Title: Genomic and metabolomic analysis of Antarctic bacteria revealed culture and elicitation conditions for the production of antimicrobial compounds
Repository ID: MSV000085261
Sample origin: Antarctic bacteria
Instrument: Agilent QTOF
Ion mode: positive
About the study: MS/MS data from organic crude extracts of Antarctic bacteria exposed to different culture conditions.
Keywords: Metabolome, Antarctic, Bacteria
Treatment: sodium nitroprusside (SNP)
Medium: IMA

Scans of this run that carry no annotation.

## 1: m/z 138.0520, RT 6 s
strong (>30%): 81.937 92.049 94.064 138.055
medium (5-30%): 55.934 57.027 72.939 78.033 93.056 96.077

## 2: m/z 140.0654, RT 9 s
strong (>30%): 96.078 112.921
medium (5-30%): 53.002 55.935 72.937 80.998 84.079 97.080 109.041 122.941

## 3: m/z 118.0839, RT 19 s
strong (>30%): 118.086
medium (5-30%): 59.073 74.061 90.903 92.901 93.915 94.038

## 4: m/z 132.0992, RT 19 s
strong (>30%): 132.102
medium (5-30%): 73.030 105.033 107.047
weak (<5%): 58.065 65.037 66.048 77.044 106.069

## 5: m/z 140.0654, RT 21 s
strong (>30%): 96.078 140.069
medium (5-30%): 81.048 122.069
weak (<5%): 52.999 56.941 80.992 86.952 97.074 98.093

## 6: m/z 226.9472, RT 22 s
strong (>30%): 83.059 105.035 110.057 114.056 126.086 151.080 152.072 179.126 211.142 214.043

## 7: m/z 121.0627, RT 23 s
strong (>30%): 77.025 91.039 93.055 103.041
medium (5-30%): 51.009 67.017 68.037 78.029 94.049 104.042

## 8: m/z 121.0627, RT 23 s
strong (>30%): 51.012 77.026
medium (5-30%): 53.027 63.011 65.026 78.032 80.035 91.040 94.029
weak (<5%): 93.050

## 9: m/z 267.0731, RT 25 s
strong (>30%): 176.044 203.062
medium (5-30%): 122.057 134.039 166.072 169.015 179.964 196.047 204.067 252.036

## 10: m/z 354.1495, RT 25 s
strong (>30%): 174.131 192.086 193.085 288.987 311.093
medium (5-30%): 209.008 237.040 265.124 282.913 294.902

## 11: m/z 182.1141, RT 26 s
strong (>30%): 110.936 121.052 127.069 164.058
medium (5-30%): 55.921 57.021 101.056 137.920 141.988

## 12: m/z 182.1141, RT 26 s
strong (>30%): 71.055 77.026 83.034 91.040 98.078 103.043 109.064 122.047 168.055
medium (5-30%): 56.012
